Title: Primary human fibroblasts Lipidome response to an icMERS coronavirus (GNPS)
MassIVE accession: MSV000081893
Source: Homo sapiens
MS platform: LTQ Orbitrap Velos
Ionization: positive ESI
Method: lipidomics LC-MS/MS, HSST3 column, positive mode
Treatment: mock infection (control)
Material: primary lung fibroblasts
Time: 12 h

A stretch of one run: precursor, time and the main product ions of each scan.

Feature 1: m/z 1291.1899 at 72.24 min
peak 582.7676 / 6 | peak 652.7936 / 8 | peak 653.7653 / 6 | peak 664.7677 / 8 | peak 680.7343 / 100 | peak 682.8143 / 6 | peak 694.7827 / 13 | peak 708.8157 / 29 | peak 1273.4958 / 22 | peak 1274.3009 / 7

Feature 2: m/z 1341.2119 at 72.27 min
peak 706.8060 / 44 | peak 734.9232 / 100 | peak 735.8146 / 79 | peak 737.7260 / 63 | peak 739.8022 / 37 | peak 742.0223 / 42 | peak 763.0663 / 75 | peak 764.9005 / 62 | peak 1254.5724 / 36 | peak 1324.4393 / 81

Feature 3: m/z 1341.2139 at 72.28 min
peak 706.8535 / 38 | peak 730.7644 / 29 | peak 734.8026 / 69 | peak 736.7889 / 100 | peak 737.8038 / 29 | peak 764.9279 / 89 | peak 765.9851 / 71 | peak 1281.3468 / 42 | peak 1323.3739 / 57 | peak 1324.5393 / 41

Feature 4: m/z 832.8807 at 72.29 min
peak 355.1917 / 5 | peak 759.1050 / 6 | peak 779.9877 / 9 | peak 797.0654 / 6 | peak 797.9852 / 100 | peak 798.9863 / 3 | peak 814.9401 / 22 | peak 815.9412 / 27

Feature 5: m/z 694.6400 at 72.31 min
peak 325.2685 / 6 | peak 327.2619 / 6 | peak 369.3582 / 49 | peak 370.3824 / 100 | peak 371.3900 / 63 | peak 566.8345 / 6 | peak 638.9154 / 5 | peak 676.0265 / 11 | peak 676.8176 / 27 | peak 677.7253 / 52

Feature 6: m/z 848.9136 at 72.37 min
peak 549.5820 / 56 | peak 551.5775 / 21 | peak 575.5668 / 56 | peak 577.6081 / 45 | peak 603.7698 / 9 | peak 796.0168 / 8 | peak 812.8463 / 6 | peak 813.9651 / 39 | peak 830.9723 / 57 | peak 831.9482 / 100

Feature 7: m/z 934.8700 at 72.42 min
peak 578.6669 / 52 | peak 579.6749 / 45 | peak 605.7213 / 74 | peak 606.6909 / 99 | peak 607.6863 / 100 | peak 634.7443 / 66 | peak 635.7218 / 71 | peak 660.7559 / 43 | peak 661.7534 / 66 | peak 918.0155 / 63

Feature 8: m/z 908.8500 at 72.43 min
peak 578.6641 / 11 | peak 579.6538 / 17 | peak 605.7027 / 21 | peak 606.6978 / 82 | peak 607.6685 / 100 | peak 608.6676 / 35 | peak 609.6497 / 36 | peak 634.7087 / 18 | peak 635.6843 / 25 | peak 891.9623 / 13

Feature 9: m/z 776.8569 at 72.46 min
peak 370.4124 / 4 | peak 392.3961 / 4 | peak 520.7051 / 4 | peak 758.2561 / 6 | peak 759.1283 / 36 | peak 759.9349 / 100

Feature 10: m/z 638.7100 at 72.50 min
peak 620.0240 / 100 | peak 620.9304 / 5

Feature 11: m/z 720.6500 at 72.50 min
peak 106.9020 / 6 | peak 184.0726 / 100 | peak 298.3100 / 7 | peak 300.3254 / 19 | peak 338.3760 / 14 | peak 351.2271 / 9 | peak 352.2303 / 9 | peak 353.2457 / 11 | peak 356.3890 / 15 | peak 590.6228 / 6

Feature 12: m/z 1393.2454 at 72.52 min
peak 764.9708 / 45 | peak 765.9178 / 31 | peak 766.8439 / 51 | peak 767.8685 / 77 | peak 782.8416 / 36 | peak 783.8986 / 35 | peak 786.8757 / 26 | peak 790.9601 / 53 | peak 791.9653 / 100 | peak 1376.5629 / 75

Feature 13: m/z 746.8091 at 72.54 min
peak 184.0395 / 23 | peak 284.2581 / 7 | peak 340.4204 / 13 | peak 370.3915 / 13 | peak 605.6763 / 93 | peak 688.7161 / 6 | peak 711.0022 / 7 | peak 711.9192 / 16 | peak 728.9143 / 85 | peak 729.8866 / 100

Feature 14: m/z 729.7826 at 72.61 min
peak 435.5340 / 9 | peak 505.6691 / 8 | peak 519.7159 / 8 | peak 561.7875 / 8 | peak 589.8425 / 8 | peak 659.9531 / 8 | peak 673.8564 / 9 | peak 703.0244 / 26 | peak 711.9027 / 100 | peak 712.7537 / 9

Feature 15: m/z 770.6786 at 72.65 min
peak 369.3790 / 74 | peak 502.7520 / 4 | peak 629.6211 / 25 | peak 636.8654 / 5 | peak 637.8733 / 34 | peak 638.8475 / 95 | peak 639.8331 / 100 | peak 752.0125 / 16 | peak 752.9437 / 34 | peak 753.7889 / 36

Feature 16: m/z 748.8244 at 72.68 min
peak 184.0726 / 63 | peak 244.2627 / 8 | peak 268.2984 / 5 | peak 272.2939 / 19 | peak 296.3304 / 6 | peak 300.3250 / 22 | peak 328.3558 / 4 | peak 356.3871 / 14 | peak 730.8128 / 6 | peak 748.8265 / 100

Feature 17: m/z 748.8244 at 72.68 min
peak 184.0905 / 8 | peak 300.3385 / 10 | peak 356.4231 / 17 | peak 364.2788 / 10 | peak 381.2925 / 100 | peak 426.4588 / 9 | peak 607.6856 / 4 | peak 713.9033 / 4 | peak 730.8778 / 41 | peak 731.8877 / 80

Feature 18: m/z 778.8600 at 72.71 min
peak 387.4603 / 3 | peak 392.3466 / 8 | peak 637.6543 / 4 | peak 743.7725 / 4 | peak 760.1056 / 4 | peak 761.0383 / 30 | peak 761.9471 / 100

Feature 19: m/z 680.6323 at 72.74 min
peak 282.3149 / 27 | peak 296.3285 / 14 | peak 310.3453 / 15 | peak 338.3771 / 31 | peak 339.3812 / 21 | peak 356.3879 / 37 | peak 357.3918 / 44 | peak 492.5482 / 100 | peak 520.5792 / 48 | peak 590.6581 / 36

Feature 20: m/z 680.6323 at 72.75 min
peak 338.4212 / 18 | peak 357.4360 / 21 | peak 369.4386 / 40 | peak 400.4924 / 20 | peak 492.6878 / 100 | peak 520.8173 / 36 | peak 590.8203 / 73 | peak 662.0803 / 15 | peak 662.8533 / 58 | peak 663.7438 / 31

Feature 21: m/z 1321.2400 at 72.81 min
peak 694.6989 / 100 | peak 708.6891 / 25 | peak 709.7242 / 28 | peak 736.7999 / 57 | peak 737.9197 / 45 | peak 738.8325 / 34 | peak 1261.4746 / 19 | peak 1263.6061 / 17 | peak 1285.4309 / 22 | peak 1303.4976 / 66

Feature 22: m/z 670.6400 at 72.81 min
peak 370.3605 / 31 | peak 414.3429 / 8 | peak 482.5516 / 8 | peak 539.7985 / 6 | peak 552.7432 / 30 | peak 553.6978 / 100 | peak 558.6724 / 5 | peak 612.7067 / 7 | peak 652.7001 / 60 | peak 653.6609 / 22

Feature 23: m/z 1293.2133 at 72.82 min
peak 666.8279 / 50 | peak 667.8785 / 25 | peak 680.9204 / 16 | peak 681.8250 / 29 | peak 709.5146 / 22 | peak 710.8312 / 35 | peak 1162.5515 / 17 | peak 1233.4929 / 26 | peak 1257.9915 / 21 | peak 1275.5728 / 100

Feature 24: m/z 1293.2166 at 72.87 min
peak 706.8663 / 32 | peak 708.8552 / 87 | peak 734.8455 / 27 | peak 737.0055 / 42 | peak 1083.1298 / 27 | peak 1086.1190 / 26 | peak 1252.5226 / 28 | peak 1259.5110 / 48 | peak 1277.3870 / 100 | peak 1278.3582 / 43

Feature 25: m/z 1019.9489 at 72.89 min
peak 369.3830 / 100 | peak 649.8398 / 20 | peak 651.7186 / 45 | peak 689.7689 / 28 | peak 697.7839 / 14 | peak 703.8158 / 13 | peak 731.7633 / 29 | peak 737.8552 / 53 | peak 743.9092 / 14 | peak 1002.1805 / 22

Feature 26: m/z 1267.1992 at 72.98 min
peak 638.6560 / 7 | peak 640.6683 / 14 | peak 666.7297 / 7 | peak 667.8053 / 11 | peak 681.8298 / 18 | peak 706.7679 / 7 | peak 1089.1204 / 8 | peak 1212.0929 / 7 | peak 1250.4510 / 100 | peak 1251.4683 / 7

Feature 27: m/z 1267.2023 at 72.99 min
peak 638.7393 / 50 | peak 639.8425 / 16 | peak 640.7810 / 11 | peak 664.8759 / 12 | peak 666.8737 / 15 | peak 680.7386 / 11 | peak 692.8132 / 12 | peak 1011.4360 / 16 | peak 1207.5573 / 15 | peak 1249.3662 / 100

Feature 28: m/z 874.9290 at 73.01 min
peak 538.7833 / 6 | peak 575.6412 / 11 | peak 577.6040 / 8 | peak 601.6038 / 11 | peak 801.0455 / 5 | peak 821.9921 / 11 | peak 839.1743 / 6 | peak 840.0419 / 100 | peak 857.0698 / 27 | peak 858.0081 / 38

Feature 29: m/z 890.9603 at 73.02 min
peak 566.8381 / 5 | peak 567.7964 / 5 | peak 589.6683 / 8 | peak 591.7313 / 16 | peak 605.7174 / 12 | peak 838.1254 / 16 | peak 856.0161 / 49 | peak 872.2943 / 8 | peak 873.0854 / 47 | peak 874.0475 / 100

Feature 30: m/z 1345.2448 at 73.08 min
peak 692.7386 / 8 | peak 694.7699 / 12 | peak 708.8972 / 31 | peak 709.8025 / 14 | peak 734.7828 / 35 | peak 736.8219 / 100 | peak 738.0093 / 13 | peak 762.7750 / 21 | peak 764.9620 / 11 | peak 1327.4449 / 45

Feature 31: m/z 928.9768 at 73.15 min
peak 628.7332 / 5 | peak 630.7466 / 4 | peak 869.8794 / 7 | peak 870.9718 / 5 | peak 894.0194 / 14 | peak 895.0776 / 16 | peak 896.0441 / 4 | peak 898.0919 / 6 | peak 911.9902 / 100 | peak 913.0603 / 82

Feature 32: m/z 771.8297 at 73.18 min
peak 308.3166 / 13 | peak 369.3742 / 54 | peak 504.6146 / 15 | peak 518.7413 / 14 | peak 576.8507 / 17 | peak 688.9611 / 12 | peak 744.9847 / 32 | peak 754.0579 / 28 | peak 754.9849 / 100 | peak 755.8264 / 37

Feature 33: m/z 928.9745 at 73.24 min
peak 627.7160 / 9 | peak 629.6431 / 8 | peak 873.0334 / 10 | peak 883.0487 / 9 | peak 893.1028 / 9 | peak 894.0594 / 21 | peak 897.1370 / 7 | peak 910.2415 / 13 | peak 911.1176 / 89 | peak 912.0341 / 100

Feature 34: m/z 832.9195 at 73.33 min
peak 355.1325 / 14 | peak 520.8005 / 6 | peak 576.7581 / 9 | peak 590.7358 / 6 | peak 734.9862 / 6 | peak 797.9701 / 12 | peak 814.4011 / 8 | peak 815.0714 / 80 | peak 816.0137 / 100

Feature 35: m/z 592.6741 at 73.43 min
peak 592.2360 / 13 | peak 592.9343 / 100

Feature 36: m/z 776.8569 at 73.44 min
peak 300.3456 / 22 | peak 392.4105 / 3 | peak 409.4403 / 10 | peak 758.1512 / 4 | peak 759.0923 / 36 | peak 759.9695 / 100

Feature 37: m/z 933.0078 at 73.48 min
peak 577.7103 / 15 | peak 605.6772 / 30 | peak 631.7339 / 10 | peak 633.6971 / 23 | peak 659.8278 / 18 | peak 687.7781 / 11 | peak 880.0966 / 15 | peak 898.1318 / 50 | peak 915.0327 / 44 | peak 916.1439 / 100

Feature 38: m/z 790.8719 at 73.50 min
peak 184.0410 / 5 | peak 300.3344 / 6 | peak 426.5126 / 6 | peak 534.7891 / 13 | peak 535.7528 / 4 | peak 591.4663 / 4 | peak 592.8012 / 16 | peak 605.6475 / 20 | peak 772.9492 / 42 | peak 773.9919 / 100

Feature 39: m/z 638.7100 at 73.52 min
peak 619.9778 / 100 | peak 620.9531 / 9

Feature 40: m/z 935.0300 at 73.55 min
peak 605.7765 / 4 | peak 633.8200 / 6 | peak 635.7782 / 5 | peak 661.8636 / 6 | peak 663.7760 / 4 | peak 899.1418 / 10 | peak 900.1160 / 15 | peak 917.1672 / 100 | peak 918.1443 / 11

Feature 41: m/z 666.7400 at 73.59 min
peak 648.0588 / 100 | peak 648.9858 / 6

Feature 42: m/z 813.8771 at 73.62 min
peak 184.0634 / 15 | peak 589.7693 / 10 | peak 603.7756 / 12 | peak 631.7793 / 10 | peak 673.8275 / 12 | peak 701.9412 / 10 | peak 729.9375 / 12 | peak 744.0303 / 12 | peak 757.9631 / 13 | peak 795.9875 / 100

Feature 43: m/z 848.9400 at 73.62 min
peak 296.3313 / 8 | peak 534.5976 / 15 | peak 535.6003 / 32 | peak 536.6043 / 10 | peak 590.6603 / 22 | peak 591.6632 / 63 | peak 592.6667 / 22 | peak 829.9299 / 30 | peak 830.9337 / 16 | peak 848.9429 / 100

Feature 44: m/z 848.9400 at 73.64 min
peak 534.9437 / 9 | peak 535.9258 / 15 | peak 591.0073 / 16 | peak 592.0126 / 38 | peak 830.3914 / 100

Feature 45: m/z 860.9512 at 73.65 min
peak 370.4421 / 3 | peak 650.8414 / 7 | peak 826.0765 / 3 | peak 842.1487 / 7 | peak 843.1843 / 43 | peak 844.0505 / 100

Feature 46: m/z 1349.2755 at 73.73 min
peak 722.8069 / 37 | peak 736.7668 / 18 | peak 737.8245 / 30 | peak 738.7834 / 28 | peak 764.9160 / 19 | peak 765.8500 / 15 | peak 1289.5449 / 27 | peak 1313.6382 / 15 | peak 1330.7245 / 19 | peak 1331.6421 / 100

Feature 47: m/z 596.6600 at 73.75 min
peak 359.2000 / 24 | peak 549.7473 / 42 | peak 550.8783 / 40 | peak 577.8211 / 30 | peak 578.6879 / 100 | peak 579.5984 / 45

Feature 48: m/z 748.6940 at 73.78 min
peak 184.0727 / 100 | peak 185.0763 / 3 | peak 300.3237 / 6 | peak 385.2709 / 4

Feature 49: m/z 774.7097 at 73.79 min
peak 97.1012 / 4 | peak 109.1008 / 4 | peak 123.1167 / 3 | peak 184.0725 / 100 | peak 435.4741 / 3 | peak 492.5511 / 7 | peak 774.7206 / 5

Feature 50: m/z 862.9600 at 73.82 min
peak 372.4602 / 3 | peak 844.2441 / 16 | peak 845.2277 / 46 | peak 846.0366 / 100

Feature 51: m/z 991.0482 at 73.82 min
peak 95.0852 / 100 | peak 97.1008 / 57 | peak 107.0857 / 48 | peak 109.1013 / 100 | peak 115.0745 / 52 | peak 123.1165 / 69 | peak 347.3477 / 43 | peak 550.9756 / 40 | peak 949.4214 / 42 | peak 972.9803 / 92

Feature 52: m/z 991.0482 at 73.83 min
peak 577.6401 / 39 | peak 579.6628 / 50 | peak 605.6782 / 40 | peak 663.7506 / 8 | peak 689.7970 / 100 | peak 691.8142 / 65 | peak 717.8291 / 62 | peak 719.8413 / 9 | peak 973.1982 / 26 | peak 974.1068 / 26

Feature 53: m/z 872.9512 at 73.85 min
peak 184.0762 / 9 | peak 575.6626 / 11 | peak 775.0236 / 19 | peak 814.9825 / 8 | peak 817.0806 / 7 | peak 831.1300 / 8 | peak 837.2603 / 8 | peak 838.1168 / 26 | peak 855.1230 / 100 | peak 856.1066 / 86

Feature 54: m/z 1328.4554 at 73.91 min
peak 352.3928 / 29 | peak 353.3962 / 11 | peak 356.3879 / 3 | peak 646.7200 / 8 | peak 647.7245 / 9 | peak 664.7307 / 100 | peak 665.7348 / 100

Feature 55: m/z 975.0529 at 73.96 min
peak 675.8927 / 4 | peak 701.7633 / 4 | peak 900.2310 / 6 | peak 912.1182 / 4 | peak 914.8506 / 3 | peak 922.2452 / 17 | peak 940.1221 / 75 | peak 956.4747 / 11 | peak 957.1953 / 35 | peak 958.1433 / 100

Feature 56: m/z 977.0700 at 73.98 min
peak 705.7775 / 4 | peak 922.1663 / 4 | peak 941.1896 / 10 | peak 942.1688 / 12 | peak 958.2020 / 4 | peak 959.2495 / 100 | peak 960.2728 / 8

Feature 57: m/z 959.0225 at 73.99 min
peak 885.2206 / 3 | peak 906.1567 / 11 | peak 924.1053 / 100 | peak 924.8905 / 3 | peak 940.2911 / 3 | peak 941.1937 / 14 | peak 942.1328 / 32

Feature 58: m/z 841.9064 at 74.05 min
peak 505.5916 / 9 | peak 589.7816 / 12 | peak 603.8239 / 11 | peak 631.9244 / 11 | peak 673.9507 / 8 | peak 687.9839 / 9 | peak 729.7858 / 10 | peak 757.9750 / 9 | peak 771.9941 / 11 | peak 824.0319 / 100

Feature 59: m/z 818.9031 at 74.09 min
peak 184.0898 / 3 | peak 562.8367 / 7 | peak 590.7695 / 3 | peak 773.1771 / 3 | peak 801.0200 / 44 | peak 802.0387 / 100

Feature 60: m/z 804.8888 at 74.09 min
peak 184.0726 / 1 | peak 272.2939 / 3 | peak 282.3147 / 3 | peak 296.3303 / 8 | peak 300.3251 / 35 | peak 301.3282 / 1 | peak 328.3561 / 2 | peak 356.3871 / 2 | peak 786.8765 / 4 | peak 804.8870 / 100

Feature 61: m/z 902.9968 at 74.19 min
peak 601.6156 / 4 | peak 603.6409 / 26 | peak 605.7023 / 4 | peak 650.8591 / 7 | peak 845.0217 / 3 | peak 867.1621 / 3 | peak 868.1515 / 5 | peak 884.0078 / 5 | peak 885.1534 / 36 | peak 886.0394 / 100

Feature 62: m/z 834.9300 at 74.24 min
peak 97.1009 / 3 | peak 111.1170 / 4 | peak 184.0726 / 100 | peak 268.2995 / 6 | peak 338.3767 / 5 | peak 356.3864 / 7 | peak 816.9243 / 4

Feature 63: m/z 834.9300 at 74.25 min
peak 183.9938 / 18 | peak 282.3098 / 9 | peak 355.1689 / 11 | peak 356.3015 / 27 | peak 357.1559 / 14 | peak 680.8529 / 39 | peak 774.7797 / 9 | peak 789.3612 / 8 | peak 816.9014 / 75 | peak 818.0497 / 100

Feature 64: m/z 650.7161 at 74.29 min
peak 357.3338 / 8 | peak 454.6803 / 66 | peak 478.7530 / 10 | peak 496.6625 / 100 | peak 520.7472 / 14 | peak 562.7277 / 18 | peak 576.7542 / 8 | peak 594.7578 / 23 | peak 632.7595 / 41 | peak 633.7731 / 17

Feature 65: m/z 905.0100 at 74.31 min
peak 577.6768 / 7 | peak 603.6477 / 8 | peak 604.8927 / 5 | peak 605.6868 / 27 | peak 631.8464 / 5 | peak 845.0258 / 4 | peak 870.1060 / 5 | peak 886.4180 / 14 | peak 887.3019 / 41 | peak 888.1416 / 100

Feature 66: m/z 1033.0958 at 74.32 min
peak 95.0854 / 47 | peak 109.1009 / 58 | peak 115.0755 / 100 | peak 123.1165 / 76 | peak 158.9472 / 57 | peak 191.1804 / 51 | peak 321.2032 / 46 | peak 399.7204 / 45 | peak 603.2826 / 43 | peak 1015.0187 / 99

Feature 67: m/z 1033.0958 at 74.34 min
peak 733.7554 / 11 | peak 968.3102 / 17 | peak 975.2063 / 15 | peak 980.3193 / 12 | peak 984.0377 / 20 | peak 998.1250 / 12 | peak 999.2285 / 10 | peak 1000.0510 / 29 | peak 1015.2467 / 100 | peak 1016.0879 / 26

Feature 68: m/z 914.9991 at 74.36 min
peak 630.8335 / 13 | peak 817.0704 / 10 | peak 857.0911 / 12 | peak 859.0826 / 6 | peak 873.1207 / 9 | peak 879.1840 / 12 | peak 880.1213 / 34 | peak 883.0916 / 9 | peak 896.9928 / 100 | peak 898.0570 / 98

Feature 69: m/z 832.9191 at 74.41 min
peak 355.1125 / 15 | peak 465.5392 / 4 | peak 503.2355 / 3 | peak 504.3373 / 4 | peak 549.7373 / 3 | peak 772.9093 / 4 | peak 798.0142 / 5 | peak 815.0156 / 56 | peak 816.1021 / 100

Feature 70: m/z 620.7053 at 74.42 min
peak 620.2272 / 14 | peak 620.9377 / 100

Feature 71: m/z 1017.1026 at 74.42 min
peak 95.0849 / 24 | peak 217.1213 / 100 | peak 261.1612 / 20 | peak 440.0130 / 20 | peak 447.7032 / 22 | peak 481.1812 / 24 | peak 544.1083 / 18 | peak 653.5189 / 20 | peak 708.8835 / 19 | peak 999.0972 / 50

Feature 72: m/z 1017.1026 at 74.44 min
peak 661.7660 / 14 | peak 689.9202 / 13 | peak 715.9603 / 17 | peak 717.9315 / 13 | peak 957.3043 / 12 | peak 964.2988 / 14 | peak 982.3173 / 43 | peak 985.3010 / 16 | peak 999.2847 / 100 | peak 1000.2704 / 81

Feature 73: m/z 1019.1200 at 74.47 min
peak 95.0858 / 91 | peak 123.1157 / 77 | peak 196.8620 / 76 | peak 238.9344 / 67 | peak 246.1859 / 100 | peak 253.8573 / 67 | peak 394.2550 / 67 | peak 605.5434 / 74 | peak 791.4404 / 73 | peak 1000.9908 / 99

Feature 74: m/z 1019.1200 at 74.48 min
peak 605.6675 / 42 | peak 633.7987 / 7 | peak 691.5621 / 7 | peak 717.8276 / 51 | peak 719.9221 / 28 | peak 745.8867 / 11 | peak 983.2684 / 8 | peak 984.2102 / 6 | peak 1001.1938 / 100 | peak 1002.2753 / 13

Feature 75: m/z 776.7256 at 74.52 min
peak 184.0727 / 100 | peak 272.2933 / 13 | peak 282.3156 / 5 | peak 296.3269 / 5 | peak 300.3248 / 23 | peak 385.2728 / 15 | peak 492.5506 / 5 | peak 520.5826 / 6 | peak 758.8422 / 4 | peak 776.7262 / 17

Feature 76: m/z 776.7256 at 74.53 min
peak 369.3885 / 91 | peak 385.2907 / 9 | peak 392.3159 / 26 | peak 492.7665 / 12 | peak 520.7303 / 9 | peak 591.6029 / 17 | peak 731.0721 / 8 | peak 741.8921 / 7 | peak 758.8618 / 52 | peak 759.9412 / 100

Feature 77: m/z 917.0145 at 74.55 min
peak 857.0250 / 5 | peak 881.2621 / 4 | peak 882.1975 / 8 | peak 898.2671 / 8 | peak 899.1317 / 42 | peak 900.1149 / 100

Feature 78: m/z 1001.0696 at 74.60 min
peak 538.6818 / 4 | peak 927.2506 / 7 | peak 940.9089 / 4 | peak 943.3807 / 4 | peak 948.2365 / 11 | peak 965.3771 / 8 | peak 966.1570 / 100 | peak 967.2405 / 5 | peak 983.1228 / 56 | peak 984.1252 / 36

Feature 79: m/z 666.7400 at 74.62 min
peak 648.0419 / 100 | peak 649.0270 / 7

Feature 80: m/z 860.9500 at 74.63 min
peak 842.9027 / 17 | peak 843.9855 / 100

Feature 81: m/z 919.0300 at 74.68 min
peak 563.8156 / 11 | peak 564.7511 / 8 | peak 565.8195 / 7 | peak 858.9578 / 5 | peak 859.9060 / 4 | peak 861.0013 / 4 | peak 884.1995 / 6 | peak 900.1571 / 5 | peak 901.0546 / 40 | peak 902.0885 / 100

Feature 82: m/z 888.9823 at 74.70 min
peak 576.8326 / 6 | peak 604.8879 / 4 | peak 605.9644 / 3 | peak 622.9230 / 3 | peak 829.2205 / 6 | peak 830.7078 / 5 | peak 853.3866 / 4 | peak 854.2694 / 8 | peak 871.0911 / 60 | peak 872.1603 / 100

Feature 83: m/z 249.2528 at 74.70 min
peak 118.1222 / 40 | peak 132.1378 / 100

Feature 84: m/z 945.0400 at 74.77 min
peak 676.8448 / 3 | peak 885.0405 / 4 | peak 887.0587 / 3 | peak 910.2533 / 4 | peak 926.4675 / 14 | peak 927.3566 / 45 | peak 928.1742 / 100

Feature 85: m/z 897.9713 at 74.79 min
peak 575.7169 / 9 | peak 687.9176 / 12 | peak 715.8510 / 9 | peak 772.0067 / 10 | peak 799.9325 / 10 | peak 814.0017 / 10 | peak 842.0839 / 14 | peak 871.1119 / 16 | peak 880.0457 / 100 | peak 880.9912 / 14

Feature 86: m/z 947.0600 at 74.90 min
peak 912.1300 / 3 | peak 915.2515 / 3 | peak 928.5404 / 13 | peak 929.2665 / 31 | peak 930.1056 / 100 | peak 931.1088 / 3

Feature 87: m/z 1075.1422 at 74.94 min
peak 95.0852 / 100 | peak 109.1010 / 76 | peak 126.0592 / 67 | peak 201.7724 / 63 | peak 201.8272 / 74 | peak 250.1606 / 82 | peak 356.3776 / 82 | peak 654.1142 / 68 | peak 739.2096 / 69 | peak 884.5226 / 64

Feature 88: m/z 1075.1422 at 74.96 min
peak 776.0447 / 13 | peak 992.2748 / 14 | peak 997.9594 / 25 | peak 1010.2382 / 24 | peak 1022.3440 / 18 | peak 1028.0618 / 100 | peak 1040.4014 / 20 | peak 1045.3011 / 13 | peak 1057.2646 / 83 | peak 1058.1255 / 34

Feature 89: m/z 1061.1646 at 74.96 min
peak 147.1887 / 83 | peak 236.8078 / 83 | peak 253.7521 / 85 | peak 308.9697 / 94 | peak 312.7184 / 78 | peak 521.8591 / 100 | peak 604.0389 / 86 | peak 659.7318 / 86 | peak 716.9844 / 89 | peak 979.3270 / 81

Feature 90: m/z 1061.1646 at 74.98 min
peak 1006.1371 / 4 | peak 1025.3339 / 9 | peak 1026.4089 / 5 | peak 1043.2701 / 100 | peak 1044.2328 / 9

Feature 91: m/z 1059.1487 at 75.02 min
peak 123.1171 / 36 | peak 216.8328 / 32 | peak 217.1223 / 100 | peak 325.7862 / 32 | peak 383.8854 / 43 | peak 613.1817 / 41 | peak 926.4295 / 41

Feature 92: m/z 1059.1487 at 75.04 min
peak 804.3278 / 7 | peak 882.5371 / 6 | peak 996.4888 / 5 | peak 999.4000 / 10 | peak 1003.6654 / 6 | peak 1006.3699 / 11 | peak 1023.3867 / 7 | peak 1024.2997 / 30 | peak 1041.2229 / 64 | peak 1042.3091 / 100

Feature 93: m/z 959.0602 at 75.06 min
peak 603.7368 / 3 | peak 631.8395 / 3 | peak 659.6931 / 5 | peak 899.1936 / 7 | peak 901.1863 / 3 | peak 923.3770 / 6 | peak 924.1813 / 20 | peak 941.1321 / 54 | peak 942.1381 / 100

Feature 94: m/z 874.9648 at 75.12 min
peak 562.7665 / 5 | peak 575.6774 / 9 | peak 577.6942 / 6 | peak 601.6932 / 7 | peak 603.6811 / 6 | peak 618.9072 / 8 | peak 815.0581 / 5 | peak 840.1173 / 6 | peak 857.1312 / 55 | peak 858.0634 / 100

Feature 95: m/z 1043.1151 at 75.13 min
peak 106.8972 / 44 | peak 123.1169 / 27 | peak 184.0728 / 100 | peak 243.1680 / 28 | peak 289.3610 / 30 | peak 453.6584 / 26 | peak 493.9515 / 28 | peak 632.2708 / 27 | peak 779.0914 / 27 | peak 967.2636 / 27

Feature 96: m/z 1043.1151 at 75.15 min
peak 687.7634 / 23 | peak 715.8483 / 12 | peak 969.2980 / 7 | peak 983.0022 / 7 | peak 990.2533 / 12 | peak 1007.4353 / 12 | peak 1008.2662 / 100 | peak 1024.6021 / 8 | peak 1025.2861 / 44 | peak 1026.2136 / 39

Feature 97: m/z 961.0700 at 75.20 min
peak 661.9268 / 8 | peak 900.8092 / 5 | peak 901.8324 / 6 | peak 903.0198 / 7 | peak 925.0452 / 8 | peak 926.0291 / 29 | peak 927.0007 / 7 | peak 943.1730 / 50 | peak 944.0740 / 100 | peak 945.0787 / 17

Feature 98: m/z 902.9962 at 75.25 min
peak 590.8294 / 14 | peak 591.7811 / 4 | peak 603.7230 / 8 | peak 646.9711 / 6 | peak 885.1444 / 42 | peak 886.1543 / 100

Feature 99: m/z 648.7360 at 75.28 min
peak 647.7248 / 21 | peak 648.3568 / 1 | peak 648.4062 / 1 | peak 648.4547 / 1 | peak 648.5076 / 1 | peak 648.5499 / 1 | peak 648.7354 / 100 | peak 648.9066 / 1 | peak 648.9536 / 1 | peak 649.0049 / 1

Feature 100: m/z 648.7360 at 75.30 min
peak 648.0580 / 24 | peak 648.9494 / 100

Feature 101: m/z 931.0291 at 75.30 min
peak 324.3615 / 3 | peak 352.3924 / 7 | peak 604.6725 / 3 | peak 618.6885 / 39 | peak 619.6922 / 4 | peak 622.6833 / 4 | peak 646.7193 / 18 | peak 913.0161 / 20 | peak 914.0185 / 5 | peak 931.0278 / 100

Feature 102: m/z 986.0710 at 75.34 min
peak 631.7389 / 3 | peak 659.8317 / 5 | peak 926.7552 / 6 | peak 927.9821 / 6 | peak 951.4927 / 5 | peak 952.3218 / 5 | peak 968.2716 / 9 | peak 969.2131 / 48 | peak 970.1833 / 100 | peak 970.8556 / 6

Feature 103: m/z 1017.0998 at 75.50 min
peak 112.1097 / 50 | peak 179.8051 / 46 | peak 201.1271 / 59 | peak 328.7615 / 41 | peak 376.7866 / 46 | peak 415.2119 / 47 | peak 437.9532 / 46 | peak 999.0289 / 100

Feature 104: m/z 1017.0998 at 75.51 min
peak 999.3831 / 17 | peak 1000.2489 / 100

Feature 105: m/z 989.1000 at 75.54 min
peak 633.6380 / 3 | peak 928.0023 / 3 | peak 929.2601 / 6 | peak 930.7788 / 4 | peak 953.4857 / 4 | peak 954.2440 / 4 | peak 970.5179 / 8 | peak 971.4154 / 34 | peak 972.1838 / 83 | peak 989.1129 / 100

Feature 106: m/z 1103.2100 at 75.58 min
peak 498.4969 / 15 | peak 499.3566 / 26 | peak 1043.0394 / 20 | peak 1043.9810 / 19 | peak 1045.3469 / 13 | peak 1047.1776 / 14 | peak 1048.1913 / 37 | peak 1073.4325 / 17 | peak 1085.2717 / 100 | peak 1086.0557 / 26

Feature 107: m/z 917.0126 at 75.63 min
peak 859.0243 / 4 | peak 881.1768 / 3 | peak 882.2797 / 4 | peak 887.2913 / 4 | peak 899.0081 / 34 | peak 900.1097 / 100

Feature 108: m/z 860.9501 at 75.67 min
peak 272.2938 / 3 | peak 282.3148 / 14 | peak 296.3303 / 29 | peak 300.3252 / 100 | peak 328.3563 / 7 | peak 338.3771 / 9 | peak 352.3926 / 17 | peak 356.3875 / 55 | peak 842.9385 / 14 | peak 860.9499 / 67

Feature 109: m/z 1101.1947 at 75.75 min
peak 917.9974 / 5 | peak 941.8976 / 9 | peak 1041.1249 / 10 | peak 1042.0282 / 12 | peak 1043.1326 / 9 | peak 1048.3262 / 11 | peak 1065.2532 / 9 | peak 1066.3970 / 50 | peak 1083.3306 / 49 | peak 1084.4232 / 100

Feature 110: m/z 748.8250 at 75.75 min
peak 184.0727 / 37 | peak 282.3144 / 4 | peak 300.3251 / 100 | peak 328.3565 / 3 | peak 338.3770 / 37 | peak 660.7363 / 4 | peak 748.8298 / 14

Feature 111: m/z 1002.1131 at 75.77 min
peak 184.0726 / 100 | peak 218.0187 / 24 | peak 227.1784 / 30 | peak 269.2882 / 24 | peak 310.3356 / 26 | peak 376.3854 / 27 | peak 558.9644 / 29 | peak 915.6705 / 30 | peak 963.5771 / 25 | peak 985.0098 / 31

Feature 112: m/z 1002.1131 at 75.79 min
peak 704.8746 / 14 | peak 757.1056 / 12 | peak 922.5328 / 12 | peak 929.1584 / 13 | peak 943.0883 / 20 | peak 958.1085 / 13 | peak 967.2546 / 12 | peak 985.2510 / 100 | peak 986.1857 / 88 | peak 987.1940 / 11

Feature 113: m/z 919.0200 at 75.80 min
peak 97.1007 / 19 | peak 112.0936 / 21 | peak 138.1237 / 19 | peak 184.0722 / 100 | peak 227.2436 / 17 | peak 384.3851 / 16 | peak 475.7754 / 19 | peak 785.2297 / 20 | peak 911.2131 / 18

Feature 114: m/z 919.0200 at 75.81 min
peak 662.9747 / 11 | peak 807.8514 / 10 | peak 833.9119 / 9 | peak 859.1162 / 17 | peak 859.8616 / 20 | peak 884.1975 / 12 | peak 900.3682 / 20 | peak 901.1462 / 63 | peak 902.0988 / 100 | peak 902.9451 / 9

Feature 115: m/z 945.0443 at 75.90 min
peak 927.2406 / 23 | peak 928.1960 / 100

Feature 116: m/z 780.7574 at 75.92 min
peak 121.1121 / 7 | peak 146.9813 / 11 | peak 184.0724 / 100 | peak 227.1975 / 7 | peak 361.2748 / 8 | peak 389.3047 / 24 | peak 408.8400 / 6 | peak 562.7838 / 6 | peak 587.3771 / 6 | peak 607.4055 / 6

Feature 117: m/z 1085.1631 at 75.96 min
peak 833.6453 / 4 | peak 1011.2488 / 10 | peak 1025.5624 / 5 | peak 1027.2473 / 4 | peak 1032.3225 / 21 | peak 1049.5435 / 8 | peak 1050.2830 / 100 | peak 1051.1748 / 4 | peak 1067.2609 / 44 | peak 1068.3794 / 43

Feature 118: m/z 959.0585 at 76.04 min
peak 646.8516 / 27 | peak 647.8990 / 13 | peak 941.2347 / 51 | peak 942.1990 / 100
